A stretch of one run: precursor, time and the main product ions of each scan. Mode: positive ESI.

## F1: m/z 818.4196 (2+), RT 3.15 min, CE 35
1358.5516   8, 1222.5209   8, 1221.6466   13, 1165.4976   17, 1164.4756   53, 1066.5178   7, 1065.3809   21, 994.4473   12, 808.3410   8, 801.1423   26, 786.5991   100, 778.4903   15, 777.7414   43, 744.9304   7, 744.2603   12, 736.5888   83, 722.5533   12, 687.6784   7, 680.0110   55, 666.0494   22, 571.4514   7, 472.3561   10

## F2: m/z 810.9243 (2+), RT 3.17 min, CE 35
1222.5442   9, 1221.4496   8, 1166.7107   4, 1165.5483   11, 1164.5432   30, 1066.4243   7, 1065.4426   12, 994.3198   5, 801.6492   7, 793.7764   6, 793.0716   11, 788.9470   4, 788.0607   26, 736.9727   77, 736.2421   100, 727.6439   7, 723.0975   10, 722.3639   11, 680.9922   10, 680.0305   79, 671.4885   4, 665.8687   26

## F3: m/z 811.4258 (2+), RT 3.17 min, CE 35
1223.4817   4, 1222.4771   8, 1221.5825   3, 1166.4576   6, 1165.5122   16, 1164.5835   8, 1066.4703   5, 1065.4946   4, 802.1011   4, 794.4074   4, 793.5964   8, 789.0134   8, 788.3013   12, 737.5586   27, 736.8375   100, 728.4935   6, 727.7563   3, 723.0635   12, 681.2507   10, 680.2957   49, 666.9965   4, 666.2789   14

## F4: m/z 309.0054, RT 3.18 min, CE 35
282.1188   2, 280.9779   100, 280.1947   13, 266.8898   36, 265.9399   13, 246.1641   13, 245.0723   88, 244.0743   10, 239.0323   2, 238.0264   2, 217.0977   1, 210.1900   8, 209.2144   8, 203.0539   22, 202.0020   12, 180.9870   2, 180.1433   1, 176.0856   5, 175.0236   3

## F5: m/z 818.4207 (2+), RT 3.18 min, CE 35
1358.6144   10, 1222.4883   8, 1221.5750   15, 1165.5800   20, 1164.4602   45, 1066.4811   8, 1065.3962   15, 994.4681   10, 800.9944   18, 786.5643   100, 778.4525   11, 777.8317   41, 744.2668   10, 736.5126   63, 722.6639   12, 688.4932   7, 680.4448   23, 679.7834   35, 666.0748   19, 472.2949   8, 442.0347   6, 439.8473   5

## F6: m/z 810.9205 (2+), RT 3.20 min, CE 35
1222.5293   7, 1221.5500   9, 1165.4620   15, 1164.4822   30, 1066.4834   5, 1065.4285   12, 994.4084   5, 802.0050   5, 793.1644   11, 788.4547   16, 787.8098   15, 736.9955   65, 736.3655   100, 727.6221   6, 722.6874   24, 680.4619   42, 679.8152   43, 671.2440   4, 666.5336   11, 665.8151   13, 538.2538   4, 308.1666   4

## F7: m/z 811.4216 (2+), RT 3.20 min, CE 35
1223.5394   3, 1222.5276   6, 1221.6890   3, 1166.5088   5, 1165.5557   15, 1164.4653   7, 1066.5175   7, 1065.4854   3, 995.3799   3, 793.9759   6, 793.2368   5, 789.4744   2, 788.5065   17, 736.9719   100, 728.4055   4, 727.6516   2, 722.9744   14, 681.0275   13, 680.2145   37, 671.9276   3, 667.1012   3, 666.2006   9

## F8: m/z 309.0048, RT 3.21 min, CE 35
281.0151   100, 280.1074   11, 268.0918   1, 266.9772   29, 265.9301   10, 246.1505   13, 245.0689   90, 244.1927   11, 238.9706   2, 238.1478   1, 224.0879   1, 222.9554   1, 217.1041   2, 210.1020   8, 209.1291   10, 203.0121   23, 202.0098   10, 181.1588   4, 176.0544   6, 174.9787   5

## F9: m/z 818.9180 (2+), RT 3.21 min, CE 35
1358.6174   12, 1222.5786   12, 1221.5553   23, 1165.5902   36, 1164.5275   61, 1066.4698   18, 1065.3763   21, 994.4959   14, 809.6262   11, 801.0289   27, 787.0610   100, 786.3847   88, 778.5886   41, 777.7807   44, 744.4733   24, 737.0064   72, 736.3331   54, 722.5536   18, 680.0363   79, 666.0561   28, 571.4033   11, 472.3840   10

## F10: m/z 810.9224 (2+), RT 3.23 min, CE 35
1222.5505   6, 1221.4688   8, 1165.4807   12, 1164.4733   15, 1066.4338   4, 1065.4612   7, 994.5084   5, 801.7068   4, 793.4683   9, 788.9831   3, 788.0451   17, 737.4262   12, 736.5242   100, 728.3883   3, 727.7609   5, 722.6297   12, 680.9122   4, 680.0438   58, 666.9521   2, 665.9999   15, 456.1773   2, 308.1613   3

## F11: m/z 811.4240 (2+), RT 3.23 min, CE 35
1222.5548   8, 1221.6799   3, 1166.5060   7, 1165.5239   18, 1164.4995   7, 1066.4835   7, 1065.4335   4, 995.5847   3, 801.9962   6, 794.5353   5, 793.6834   8, 789.0350   8, 788.3608   14, 737.5432   26, 736.8337   100, 728.5495   3, 727.8663   4, 722.9901   15, 681.4043   4, 680.5516   37, 679.9324   15, 666.2286   13

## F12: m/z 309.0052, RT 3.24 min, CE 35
281.0288   100, 280.0109   10, 266.9503   31, 266.0074   15, 246.0914   15, 245.1148   98, 244.0855   10, 239.0463   2, 238.0159   1, 223.9959   2, 217.0795   1, 210.0752   10, 209.0514   8, 203.0250   24, 201.9901   11, 181.1216   3, 180.1774   1, 175.9523   6, 175.0351   5

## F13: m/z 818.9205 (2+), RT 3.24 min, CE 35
1222.6714   5, 1221.5554   11, 1166.5227   5, 1165.4854   15, 1164.5067   33, 1066.4570   9, 1065.3510   10, 994.5825   8, 809.5940   9, 808.4234   6, 801.1544   15, 787.5025   12, 786.6414   100, 778.0309   44, 744.5523   15, 737.6119   9, 736.5427   60, 722.5827   12, 687.9484   7, 680.1464   49, 666.0388   16, 472.3089   6

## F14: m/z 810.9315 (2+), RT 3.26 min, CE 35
1222.5297   4, 1221.5063   7, 1166.5190   2, 1165.4136   12, 1164.4824   17, 1066.5210   3, 1065.3582   7, 994.4080   3, 801.5567   2, 793.9404   3, 793.2867   6, 788.5062   14, 787.8583   11, 737.4079   11, 736.5245   100, 727.9720   6, 722.6264   13, 680.4838   27, 679.8112   28, 665.9970   14, 538.3003   3, 308.2062   2

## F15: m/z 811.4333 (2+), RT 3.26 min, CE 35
1222.5269   10, 1221.4514   3, 1166.5459   7, 1165.5205   18, 1164.5574   9, 1066.4312   8, 1065.5225   4, 801.8939   4, 793.9748   7, 793.2466   4, 789.0521   10, 788.3301   12, 737.4561   31, 736.7831   100, 728.3593   4, 723.4227   5, 722.8149   11, 680.9457   19, 680.2174   49, 666.9425   4, 666.2457   13, 308.2545   3

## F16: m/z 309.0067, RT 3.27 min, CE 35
282.1201   2, 281.0208   100, 280.0619   12, 268.0449   1, 266.9762   34, 266.0121   11, 246.0620   15, 245.0304   93, 243.9728   11, 239.1096   3, 238.1009   1, 223.9669   2, 217.0842   2, 210.2218   8, 209.1906   10, 203.0044   23, 202.0172   13, 181.0826   4, 176.0558   5, 174.9960   5

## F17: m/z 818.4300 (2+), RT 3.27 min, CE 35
1358.4686   7, 1222.5393   8, 1221.4961   14, 1165.5447   17, 1164.4932   38, 1065.4491   18, 994.3328   10, 801.5568   11, 800.8261   10, 786.5830   100, 778.4709   12, 777.7890   38, 744.9172   6, 744.2271   9, 736.4608   75, 722.5701   15, 687.6633   6, 679.9881   50, 666.3683   7, 665.7416   10, 472.1729   8, 441.9849   6

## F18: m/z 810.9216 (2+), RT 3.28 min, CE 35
1222.5255   7, 1221.5406   12, 1165.4751   16, 1164.4319   27, 1066.5183   8, 1065.3761   14, 995.5329   4, 994.3571   7, 801.3580   4, 793.9277   7, 793.0746   10, 788.6224   17, 787.8625   22, 737.0121   77, 736.3244   100, 727.7661   8, 722.6458   21, 680.8857   10, 680.0206   89, 666.1402   24, 456.2097   4, 308.2931   5

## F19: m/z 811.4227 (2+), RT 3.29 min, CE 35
1222.4640   7, 1221.4733   2, 1166.5386   6, 1165.4598   17, 1164.4045   5, 1066.4066   7, 1065.4487   3, 995.4671   3, 802.6169   2, 793.7951   10, 789.0476   7, 788.3267   12, 737.8668   3, 736.9109   100, 728.1893   6, 723.5692   4, 722.8575   9, 681.4027   4, 680.3744   50, 671.7011   3, 666.9051   4, 666.2283   9

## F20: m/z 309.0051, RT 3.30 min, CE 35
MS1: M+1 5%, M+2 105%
281.0673   100, 280.2365   15, 266.9474   32, 265.9130   9, 246.0793   13, 245.0697   94, 244.0886   10, 238.9064   3, 237.9713   2, 223.9500   2, 217.1209   2, 210.1602   11, 209.0419   9, 203.0876   20, 202.0025   10, 181.0730   3, 176.0749   5, 175.0188   5

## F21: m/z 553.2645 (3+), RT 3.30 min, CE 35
733.5192   16, 732.7785   17, 701.5754   31, 690.4573   100, 681.6425   22, 677.0276   15, 676.2861   27, 631.9915   59, 621.8698   21, 575.8906   13, 575.2172   29, 542.4414   13, 541.7491   27, 538.3600   23, 533.5194   28, 532.0282   21, 528.0867   11, 481.5255   23, 466.3306   12, 457.1761   24, 451.4639   13, 425.9489   17

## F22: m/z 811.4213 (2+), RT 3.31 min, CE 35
1223.6472   3, 1222.5448   7, 1221.4590   3, 1166.5833   6, 1165.5094   15, 1164.4712   7, 1066.4664   6, 1065.3866   3, 995.3401   2, 802.0715   4, 793.9642   4, 793.2111   3, 788.5095   16, 737.8124   5, 736.8837   100, 728.4368   3, 727.7517   3, 722.8682   10, 680.9493   14, 680.1841   43, 667.0719   3, 666.1437   10

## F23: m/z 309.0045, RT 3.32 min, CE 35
281.0176   100, 280.0099   11, 266.9780   31, 265.9421   13, 246.1694   12, 245.0952   98, 244.0643   9, 238.9945   2, 224.0801   1, 223.0235   1, 217.0507   2, 210.1422   10, 209.0788   8, 203.0150   22, 202.0051   9, 181.1698   3, 176.0875   5, 174.9587   6

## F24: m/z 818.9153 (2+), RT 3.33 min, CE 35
1222.5217   9, 1221.4919   13, 1165.5720   20, 1164.4969   39, 1066.3782   8, 1065.4028   19, 994.3939   9, 809.6291   8, 801.1336   17, 787.4489   17, 786.5875   100, 778.4368   17, 777.8238   30, 744.5386   10, 737.5235   10, 736.5284   71, 722.5264   11, 680.5513   19, 679.9150   38, 666.4341   9, 665.8167   8, 472.3206   11

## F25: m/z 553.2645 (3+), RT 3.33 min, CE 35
747.1640   30, 733.2177   35, 701.6325   33, 691.0949   62, 690.3718   100, 682.5369   14, 676.5303   33, 632.0522   74, 622.5092   16, 621.6809   24, 575.4522   46, 541.8945   79, 538.4266   23, 533.6595   34, 532.3361   37, 529.9376   13, 489.5645   17, 481.2372   18, 466.2264   15, 457.2446   27, 451.4531   23, 425.7156   16

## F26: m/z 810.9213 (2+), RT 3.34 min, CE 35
1222.6096   4, 1221.4641   8, 1165.5664   9, 1164.5179   19, 1066.4841   3, 1065.4812   8, 994.3392   4, 801.5570   4, 793.8799   4, 793.1348   7, 788.4615   11, 787.8203   12, 737.4006   11, 736.5449   100, 727.6187   6, 722.5804   14, 680.8943   5, 680.0773   50, 666.0433   15, 626.3209   2, 456.1318   2, 308.1677   3

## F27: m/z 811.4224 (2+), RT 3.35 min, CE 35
1222.5591   6, 1221.5696   3, 1166.4260   6, 1165.4834   20, 1164.4862   8, 1067.4719   3, 1066.4265   7, 1065.4524   5, 995.3972   4, 801.8654   4, 794.4183   4, 793.5521   14, 788.4933   24, 737.4653   38, 736.7347   100, 728.5933   8, 723.6143   7, 722.8014   10, 681.5629   3, 680.3800   70, 667.1353   5, 666.2220   14

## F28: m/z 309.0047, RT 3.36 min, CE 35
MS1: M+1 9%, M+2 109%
282.0362   1, 281.0435   100, 280.0283   9, 266.9773   31, 265.9661   12, 246.0484   14, 245.0180   100, 244.0196   11, 239.0053   3, 238.0802   1, 223.9775   1, 217.1155   2, 210.0716   11, 209.0816   10, 203.0658   21, 201.9989   11, 181.1325   3, 176.0717   5, 174.9861   5

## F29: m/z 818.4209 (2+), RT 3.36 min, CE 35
1359.4910   7, 1222.6141   10, 1221.4866   15, 1180.5028   6, 1165.4839   16, 1164.4856   44, 1066.4906   12, 1065.4720   14, 994.2928   8, 801.1196   18, 786.6397   100, 778.4799   12, 777.7580   37, 744.3163   8, 736.4778   70, 722.4816   20, 687.7641   9, 679.9996   57, 665.8150   13, 571.0815   5, 472.3120   8, 442.0317   6

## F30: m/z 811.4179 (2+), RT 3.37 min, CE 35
1222.5197   10, 1221.6177   4, 1166.6047   7, 1165.5159   22, 1164.3110   6, 1066.4379   6, 1065.3845   4, 995.3589   3, 994.3083   3, 802.1522   5, 793.7729   11, 788.5025   25, 737.8895   8, 737.0290   100, 736.4250   22, 728.4378   4, 723.5527   5, 722.8338   10, 680.3913   62, 667.0588   6, 666.2309   16, 308.2202   3

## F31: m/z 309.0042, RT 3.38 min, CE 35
282.1216   2, 281.0106   100, 280.0062   12, 268.0685   1, 266.9457   33, 266.0555   13, 246.1048   14, 245.0396   84, 244.2014   14, 239.1214   2, 238.0912   1, 224.0767   2, 217.0372   2, 210.2145   8, 209.0675   9, 203.0930   20, 202.0124   13, 181.1423   2, 176.0237   6, 175.0612   4

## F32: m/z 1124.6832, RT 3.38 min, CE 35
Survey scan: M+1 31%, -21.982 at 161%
1107.5781   1, 1106.6187   25, 1105.8472   7, 1096.6284   4, 1067.7413   3, 1066.6501   100, 1065.7754   32, 1062.8213   1, 1038.7506   3, 1038.0017   1, 995.5875   7, 994.7848   4, 899.4167   2, 864.5822   2, 863.5646   1

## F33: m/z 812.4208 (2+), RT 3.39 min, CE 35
1224.5598   6, 1223.6067   4, 1222.5397   5, 1167.4860   13, 1166.5635   12, 1165.5339   10, 1068.3931   4, 1067.3861   4, 1066.3752   4, 803.1445   6, 794.5922   13, 790.0601   6, 789.3170   22, 737.9439   100, 737.0234   56, 728.7657   4, 723.9239   11, 723.1415   8, 681.1826   58, 680.2191   16, 667.2477   14, 666.2428   6

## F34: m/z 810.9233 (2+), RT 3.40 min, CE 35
1222.5938   4, 1221.5029   8, 1165.5463   9, 1164.5323   17, 1066.5018   4, 1065.5107   7, 995.4690   2, 994.4495   4, 794.0203   3, 793.2549   8, 788.6357   9, 787.8843   12, 737.4449   6, 736.5140   100, 727.5497   3, 722.5839   11, 680.4551   26, 679.7958   26, 666.4967   6, 665.8614   9, 456.2892   2, 308.1754   3

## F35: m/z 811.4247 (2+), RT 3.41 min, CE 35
1223.6263   4, 1222.5964   6, 1221.7894   4, 1166.4672   5, 1165.5154   17, 1164.6201   6, 1066.4659   4, 1065.4944   4, 995.5342   3, 802.1456   6, 793.8735   6, 789.1742   5, 788.3464   7, 737.8898   7, 736.9462   100, 728.1691   3, 722.7346   10, 681.4270   4, 680.3945   47, 671.6998   3, 666.9097   6, 666.2309   10

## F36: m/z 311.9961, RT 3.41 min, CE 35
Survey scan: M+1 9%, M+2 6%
283.9667   100, 270.0244   51, 249.0657   4, 248.1864   29, 247.1837   11, 246.0468   60, 242.0193   3, 226.9406   2, 211.1757   6, 210.1328   7, 209.2144   3, 208.1630   2, 206.0139   9, 204.0663   18, 182.1101   3, 180.1730   1, 178.8893   3, 176.9718   6

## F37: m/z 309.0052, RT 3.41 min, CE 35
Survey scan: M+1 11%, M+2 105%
282.0446   3, 281.0062   100, 280.0793   12, 267.9908   1, 266.9257   36, 266.0135   15, 246.0812   14, 245.0289   88, 244.0161   13, 239.0775   2, 237.9397   1, 224.0504   2, 223.1473   1, 217.1168   2, 210.0981   10, 209.0866   9, 203.0189   19, 202.1130   13, 181.1687   3, 180.0454   1, 176.0763   6, 175.0237   4

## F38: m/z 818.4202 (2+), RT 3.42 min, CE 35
1358.4640   9, 1222.5009   7, 1221.4816   13, 1165.5369   22, 1164.5161   42, 1066.4552   8, 1065.4807   16, 994.4539   10, 801.0679   18, 786.5519   100, 778.4460   19, 777.7851   42, 744.9140   6, 744.2657   9, 736.5188   70, 722.4005   10, 687.7897   7, 680.4407   20, 679.7554   35, 666.0200   18, 571.2946   6, 472.2578   11

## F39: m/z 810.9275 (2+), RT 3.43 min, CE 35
1222.5339   4, 1221.5103   7, 1166.4762   2, 1165.5177   7, 1164.4871   17, 1066.4817   4, 1065.4644   8, 994.3987   4, 794.0787   2, 793.1841   7, 788.0398   18, 737.4440   6, 736.5630   100, 727.7573   4, 722.5695   11, 681.1240   4, 680.0634   51, 671.4536   2, 666.0432   13, 538.3354   2, 456.2899   2, 308.2440   3

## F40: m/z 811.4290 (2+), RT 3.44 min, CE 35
1222.4973   8, 1221.4894   4, 1166.4620   8, 1165.4873   19, 1164.4812   7, 1066.5344   8, 1065.3445   4, 995.4170   3, 994.4716   2, 802.0648   3, 793.6151   14, 788.9625   8, 788.3114   18, 737.4797   33, 736.7752   100, 728.3446   8, 723.3734   8, 722.7556   11, 680.9568   16, 680.2500   49, 666.8222   5, 666.1812   13

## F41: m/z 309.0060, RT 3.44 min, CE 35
282.0186   3, 281.0359   100, 280.1849   13, 268.0980   2, 267.0697   38, 265.9705   13, 246.0335   14, 245.0389   96, 244.0620   10, 239.0326   2, 238.0328   1, 224.0779   2, 217.0896   2, 210.0497   6, 209.0749   8, 204.1479   1, 203.0987   19, 202.0203   10, 181.0982   3, 176.0422   8, 174.9801   4

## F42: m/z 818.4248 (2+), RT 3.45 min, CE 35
1358.6316   8, 1222.4709   6, 1221.4590   13, 1165.5145   17, 1164.5441   35, 1066.4028   6, 1065.4316   22, 994.3523   9, 801.5782   13, 800.7045   13, 786.5960   100, 778.4161   18, 777.8027   44, 744.9174   8, 744.1735   10, 736.5053   77, 722.9519   6, 722.2936   6, 687.7307   6, 680.0478   58, 666.0394   19, 472.2830   6

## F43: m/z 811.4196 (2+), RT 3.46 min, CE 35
1223.5402   3, 1222.5101   8, 1166.5697   6, 1165.5374   22, 1164.5077   8, 1066.4506   10, 1065.4573   4, 994.4329   3, 802.5039   3, 793.6268   10, 788.5727   24, 737.4321   35, 736.7813   100, 728.4758   3, 727.7874   6, 723.5193   7, 722.7568   13, 680.9426   20, 680.2114   46, 666.4726   15, 665.7223   3, 308.3242   3

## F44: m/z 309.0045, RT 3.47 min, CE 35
281.0084   100, 280.0239   11, 267.0491   34, 266.0047   9, 246.0353   11, 245.0533   92, 244.1938   12, 239.0523   2, 237.9969   2, 224.0397   1, 217.1212   2, 210.1732   10, 209.1122   9, 202.9854   21, 202.0056   10, 181.0998   3, 179.9422   1, 176.0361   5, 175.0112   5

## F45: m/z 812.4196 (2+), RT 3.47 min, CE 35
1224.5574   7, 1223.5913   6, 1222.5475   5, 1167.5315   17, 1166.5203   16, 1165.4441   10, 1068.4814   5, 1067.5601   6, 1066.4786   4, 995.1535   3, 803.1805   9, 794.6324   21, 789.4435   32, 738.0557   100, 737.0220   67, 729.0676   7, 723.9304   18, 723.1314   12, 681.4585   45, 680.4941   47, 667.1307   14, 666.2298   6

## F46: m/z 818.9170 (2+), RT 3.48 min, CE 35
1358.6263   6, 1222.5513   8, 1221.5713   13, 1165.5264   20, 1164.4929   43, 1066.4730   6, 1065.4449   16, 994.4041   8, 808.4193   6, 801.9893   7, 801.1360   21, 787.4563   11, 786.6191   100, 778.1922   42, 777.5154   17, 744.2901   7, 736.5356   76, 722.5887   12, 680.0422   49, 666.0708   15, 571.3723   6, 472.2393   7

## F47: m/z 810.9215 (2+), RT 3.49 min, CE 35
1222.6570   5, 1221.5022   8, 1165.5792   8, 1164.4839   14, 1066.4821   4, 1065.3634   7, 994.3823   3, 801.5551   4, 793.9956   3, 793.2208   6, 788.5167   8, 787.8760   9, 737.3962   9, 736.5612   100, 727.7604   4, 722.9572   7, 722.3199   6, 680.4984   18, 679.8604   26, 666.0316   13, 456.1782   2, 308.2896   2

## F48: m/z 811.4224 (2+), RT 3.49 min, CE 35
1222.5238   8, 1221.4058   4, 1166.5190   7, 1165.5557   18, 1164.6351   8, 1067.4932   3, 1066.4335   8, 1065.4611   5, 995.4632   3, 802.2357   6, 793.9319   9, 788.5404   22, 737.8648   8, 737.0671   100, 736.4495   21, 728.4617   5, 722.9610   17, 681.4859   4, 680.8755   14, 680.2479   57, 667.0242   5, 666.2393   16

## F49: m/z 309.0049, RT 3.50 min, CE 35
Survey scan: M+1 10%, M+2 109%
282.0778   1, 281.0387   100, 280.2684   18, 266.9174   35, 265.8840   12, 246.1231   15, 245.0926   97, 244.1122   11, 239.0609   2, 237.9517   1, 224.0607   2, 217.0393   2, 210.0634   9, 209.1015   8, 203.0464   21, 201.9754   11, 181.1445   3, 176.0488   5, 175.0962   5

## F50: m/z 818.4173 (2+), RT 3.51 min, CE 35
1358.5613   10, 1222.5026   11, 1221.5637   14, 1165.5260   16, 1164.4683   49, 1066.5532   6, 1065.3958   15, 994.4393   11, 808.4533   6, 801.1467   10, 786.5630   100, 778.4449   15, 777.8113   39, 744.5198   9, 736.9074   33, 736.2546   40, 722.3275   9, 680.0588   46, 665.9419   14, 472.2632   7, 455.2511   6, 442.0689   10

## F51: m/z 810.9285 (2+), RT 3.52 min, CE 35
1222.5710   7, 1221.5651   13, 1166.4956   4, 1165.4779   15, 1164.4659   30, 1066.4595   6, 1065.3748   12, 995.5488   5, 801.5189   4, 793.8754   6, 793.1265   14, 788.8807   7, 788.0378   33, 736.9452   85, 736.3104   100, 728.0701   6, 723.3619   6, 722.5336   19, 680.4966   35, 679.8621   58, 666.6358   7, 665.8808   21

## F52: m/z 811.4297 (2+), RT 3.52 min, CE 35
1223.5190   3, 1222.5557   8, 1166.6517   7, 1165.4565   18, 1164.5117   7, 1067.4906   3, 1066.5209   7, 1065.5636   4, 994.4109   3, 802.1419   5, 794.3960   4, 793.6110   12, 788.4994   20, 737.5141   38, 736.7786   100, 728.1198   7, 723.4877   5, 722.7640   11, 680.9785   13, 680.2260   45, 666.9304   3, 666.1800   9

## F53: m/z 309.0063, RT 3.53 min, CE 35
282.0035   2, 281.0660   100, 280.0671   11, 266.9586   34, 265.9589   11, 246.1128   11, 245.0453   89, 244.0297   11, 238.9963   3, 238.0489   1, 224.0047   2, 217.0706   2, 216.1974   1, 210.1335   10, 209.1055   7, 203.0084   20, 202.0040   9, 181.0671   2, 180.0447   1, 176.0901   6, 174.9666   5

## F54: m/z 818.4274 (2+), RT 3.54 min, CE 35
1358.6055   7, 1222.6062   8, 1221.5110   18, 1165.5818   20, 1164.5719   40, 1065.4109   22, 994.3940   10, 808.4225   9, 801.0886   20, 796.0812   7, 786.5739   100, 778.4179   21, 777.8134   40, 744.8893   7, 744.2527   10, 736.5976   73, 722.4551   14, 680.0150   61, 665.9897   17, 571.3256   7, 472.1718   9, 440.1132   7

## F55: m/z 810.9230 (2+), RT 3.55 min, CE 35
1222.5380   5, 1221.4895   6, 1165.5076   7, 1164.4968   17, 1066.4829   4, 1065.3716   8, 994.3909   3, 802.2201   2, 793.5409   6, 792.9368   4, 788.9286   2, 788.0316   17, 779.7672   2, 737.4350   6, 736.5389   100, 728.0804   4, 727.2715   3, 722.5834   13, 680.4401   23, 679.8154   26, 666.0967   15, 308.2704   3

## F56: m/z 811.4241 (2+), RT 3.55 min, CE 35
1223.6249   2, 1222.5337   7, 1221.4216   2, 1166.5632   5, 1165.5490   14, 1164.5334   6, 1066.4883   5, 1065.5057   4, 995.5345   3, 994.3584   2, 802.2108   4, 794.5020   2, 793.6496   5, 788.5043   14, 736.9895   100, 728.0400   4, 723.6330   3, 722.8889   12, 681.0139   10, 680.2131   30, 666.4739   10, 665.7996   2

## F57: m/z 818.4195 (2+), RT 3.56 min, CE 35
1359.7115   10, 1358.6134   12, 1222.5488   11, 1221.5214   18, 1165.5754   30, 1164.5089   57, 1066.5511   10, 1065.4089   27, 994.5093   10, 801.0040   20, 786.9443   66, 786.2794   85, 778.5399   21, 777.8609   60, 744.6363   23, 736.5432   100, 727.9230   10, 722.4161   10, 687.7330   14, 679.9830   76, 665.9869   25, 472.1814   12

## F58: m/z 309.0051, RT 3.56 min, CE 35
282.1421   2, 281.0187   100, 280.0219   11, 268.0404   1, 266.9479   33, 265.9094   11, 246.1464   14, 245.0660   91, 244.1391   13, 239.0811   2, 223.9747   1, 222.9438   1, 217.1524   1, 210.1945   7, 209.0464   9, 207.9955   1, 203.0829   22, 202.0296   11, 181.1444   4, 176.0458   6, 175.0045   4

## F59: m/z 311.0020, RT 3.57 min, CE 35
282.9955   100, 282.1462   13, 268.9659   32, 268.0614   11, 248.1738   9, 247.0697   60, 246.1201   11, 245.0932   30, 244.1160   4, 241.0125   2, 212.1483   4, 211.1391   3, 210.1172   4, 209.0859   7, 205.1116   15, 204.0250   7, 202.9879   7, 201.9999   4, 178.0654   4, 177.0888   3, 176.0838   2, 175.0562   2

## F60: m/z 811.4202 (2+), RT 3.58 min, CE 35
1222.5559   6, 1221.4722   3, 1166.5210   6, 1165.5574   18, 1164.5306   7, 1066.4775   7, 1065.4692   3, 995.3806   3, 802.1866   6, 793.9479   10, 793.2472   4, 789.0284   9, 788.2717   14, 737.1036   100, 736.4331   20, 728.0753   8, 723.5262   4, 722.8916   11, 681.3793   4, 680.3799   56, 666.2875   12, 308.2721   3

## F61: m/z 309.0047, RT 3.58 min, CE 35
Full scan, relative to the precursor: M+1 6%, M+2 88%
280.9858   100, 280.1584   15, 266.8988   29, 265.9203   12, 246.1818   14, 245.1005   95, 244.1709   12, 238.9879   2, 224.0751   1, 223.0158   1, 217.0217   2, 210.1559   11, 209.1068   10, 202.9998   23, 202.0168   12, 181.0992   4, 180.0299   1, 176.0136   5, 175.0509   4, 167.1056   1

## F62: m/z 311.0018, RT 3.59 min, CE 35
283.1003   100, 282.2166   16, 268.9518   40, 268.0291   17, 248.0853   12, 247.0735   68, 246.1321   9, 245.1249   35, 244.2025   3, 240.9894   2, 212.1227   4, 211.1020   3, 210.0600   7, 209.1025   7, 205.1095   13, 204.0423   9, 202.9434   6, 201.9199   5, 181.0361   2, 177.9868   4, 177.0028   4, 176.0829   2

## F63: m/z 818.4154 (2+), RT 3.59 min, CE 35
1358.5693   8, 1221.5011   12, 1165.5038   16, 1164.5090   38, 1065.4417   19, 994.4521   11, 808.3549   6, 801.5610   9, 800.8470   10, 786.5897   100, 778.4190   17, 777.7373   40, 744.3088   10, 736.8628   27, 736.2549   41, 722.5766   10, 687.7961   7, 680.3839   20, 679.7250   31, 666.5259   6, 665.8592   14, 472.3224   8

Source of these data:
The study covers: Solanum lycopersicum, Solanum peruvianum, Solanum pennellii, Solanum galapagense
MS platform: LTQ-FT (Thermo Fisher Scientific)
Sample: cultivar: Furikoma; tissue: fruit; organism: Solanum lycopersicum
Data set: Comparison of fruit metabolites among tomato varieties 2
